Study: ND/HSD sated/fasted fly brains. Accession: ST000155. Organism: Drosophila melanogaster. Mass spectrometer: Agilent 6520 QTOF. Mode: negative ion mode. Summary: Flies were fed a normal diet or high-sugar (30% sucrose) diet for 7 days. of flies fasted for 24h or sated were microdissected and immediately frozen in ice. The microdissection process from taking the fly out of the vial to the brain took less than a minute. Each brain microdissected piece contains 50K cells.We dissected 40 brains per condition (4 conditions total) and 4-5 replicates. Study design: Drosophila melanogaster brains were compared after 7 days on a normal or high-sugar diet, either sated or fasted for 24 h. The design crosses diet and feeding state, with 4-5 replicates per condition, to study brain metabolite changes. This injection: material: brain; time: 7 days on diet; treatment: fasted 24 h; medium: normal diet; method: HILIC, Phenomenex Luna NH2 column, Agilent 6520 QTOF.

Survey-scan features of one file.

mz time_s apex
597.994 1168 1.5e3
383.056 1168 1.3e3
715.102 1168 1.0e3
134.047 1169 1.4e3
708.135 1169 1.4e3
372.859 1169 1.1e3
211.001 1169 9.7e2
390.866 1169 9.5e2
481.987 1170 1.7e3
481.032 1170 8.4e2
112.938 1171 1.7e3
563.986 1171 1.6e3
196.931 1171 1.3e3
512.083 1172 1.0e3
278.922 1173 7.4e2
276.893 1174 1.1e3
353.029 1175 1.0e3
394.843 1175 8.1e2
996.010 1176 2.4e3
214.939 1176 1.3e3
1086.013 1176 1.1e3
255.234 1176 1.0e3
272.869 1176 9.9e2
396.851 1176 7.8e2
141.016 1176 7.1e2
256.895 1177 1.5e3
291.028 1177 7.3e2
202.978 1179 6.9e2
272.873 1183 1.2e3
354.865 1183 7.8e2
414.847 1184 7.0e2
276.897 1185 1.2e3
416.833 1186 7.9e2
360.871 1186 6.7e2
360.876 1187 6.7e2
428.854 1188 9.4e2
280.910 1188 6.7e2
412.880 1190 1.1e3
432.826 1190 7.9e2
435.815 1193 8.1e2
340.880 1193 7.1e2
96.971 1194 2.5e3
556.794 1194 7.4e2
436.816 1195 2.1e3
454.828 1195 1.3e3
316.877 1195 1.2e3
155.947 1195 9.4e2
375.844 1195 8.4e2
238.902 1195 6.6e2
394.846 1196 2.1e3
291.028 1196 1.0e3
548.812 1196 6.9e2
297.869 1196 6.7e2
452.818 1197 1.2e3
276.892 1197 1.1e3
358.875 1197 9.7e2
414.848 1197 7.9e2
315.885 1197 7.6e2
78.960 1198 1.9e3
396.852 1198 1.2e3
496.800 1198 9.2e2
260.910 1198 7.3e2
376.843 1199 1.5e3
494.792 1199 1.3e3
472.819 1199 9.3e2
470.833 1199 8.1e2
214.894 1200 1.2e3
316.883 1201 9.6e2
514.784 1202 1.5e3
492.793 1202 6.7e2
340.881 1205 8.7e2
592.759 1205 7.0e2
572.769 1206 1.1e3
412.830 1206 6.6e2
452.824 1207 1.4e3
528.810 1207 6.8e2
175.947 1208 1.8e3
260.911 1208 1.1e3
315.880 1208 9.6e2
118.952 1208 8.6e2
399.851 1208 6.7e2
416.862 1209 2.4e3
432.823 1209 2.3e3
313.889 1209 2.1e3
156.939 1209 2.0e3
468.845 1209 1.9e3
352.859 1209 1.9e3
512.791 1209 1.8e3
376.849 1209 1.5e3
494.782 1209 1.4e3
337.893 1209 1.4e3
391.866 1209 1.3e3
253.921 1209 1.2e3
554.809 1209 1.2e3
494.838 1209 1.2e3
332.891 1209 1.2e3
373.856 1209 1.2e3
278.920 1209 1.1e3
276.887 1209 1.0e3
510.800 1209 1.0e3
397.861 1209 8.5e2
564.832 1209 7.6e2
574.761 1209 7.3e2
283.262 1209 7.2e2
520.830 1209 7.2e2
339.886 1209 7.1e2
534.800 1209 7.0e2
138.934 1209 6.8e2
398.855 1210 2.3e3
256.899 1210 1.9e3
486.854 1210 1.5e3
214.934 1210 1.2e3
295.877 1210 9.7e2
435.818 1210 9.3e2
370.864 1210 7.7e2
536.797 1210 7.0e2
546.825 1210 7.0e2
632.780 1210 6.9e2
272.870 1211 2.1e3
350.849 1211 9.7e2
258.920 1212 1.9e3
292.084 1212 9.1e2
138.937 1212 7.4e2
256.897 1213 1.6e3
196.929 1213 1.4e3
350.845 1213 1.2e3
284.980 1214 9.1e2
270.877 1214 8.0e2
132.936 1216 1.0e3
202.975 1217 1.0e3
143.012 1217 9.3e2
255.234 1218 9.1e2
354.042 1218 8.1e2
272.088 1219 7.6e2
192.903 1220 1.0e3
554.123 1221 9.5e2
256.894 1222 9.0e2
671.083 1223 6.9e2
649.100 1224 1.8e3
116.929 1224 1.4e3
256.898 1224 7.1e2
273.881 1225 1.6e3
306.075 1225 1.5e3
270.884 1225 1.3e3
192.905 1225 1.1e3
956.969 1225 7.7e2
212.907 1225 7.3e2
116.963 1226 1.8e3
396.867 1226 1.6e3
176.895 1226 1.3e3
176.933 1226 9.7e2
314.892 1226 8.0e2
428.835 1227 1.1e3
195.906 1227 8.4e2
440.873 1227 7.8e2
252.924 1232 2.3e3
330.903 1232 1.2e3
397.861 1232 9.2e2
235.912 1232 7.6e2
518.846 1232 7.4e2
306.079 1233 1.3e3
354.857 1234 7.1e2
173.957 1235 2.4e3
335.905 1236 1.2e3
401.994 1236 6.7e2
310.899 1237 1.5e3
306.074 1237 1.5e3
518.003 1237 1.1e3
384.030 1237 9.4e2
432.827 1237 7.0e2
440.028 1238 1.4e3
370.020 1238 1.4e3
210.919 1238 1.2e3
475.840 1238 1.1e3
518.008 1238 1.0e3
400.004 1239 7.7e2
395.870 1240 8.0e2
956.975 1241 8.6e2
314.885 1243 7.5e2
330.899 1244 1.2e3
306.077 1244 1.2e3
354.852 1246 8.4e2
374.854 1247 7.1e2
194.905 1249 1.2e3
293.891 1249 1.1e3
212.912 1249 7.4e2
186.995 1249 6.9e2
121.131 1254 1.1e3
233.924 1255 1.4e3
176.931 1255 9.8e2
254.907 1255 7.3e2
536.802 1255 7.0e2
214.915 1256 1.0e3
194.938 1257 2.5e3
594.771 1258 7.3e2
364.888 1258 6.7e2
274.881 1259 1.0e3
134.973 1259 8.1e2
311.902 1260 8.8e2
137.936 1260 7.2e2
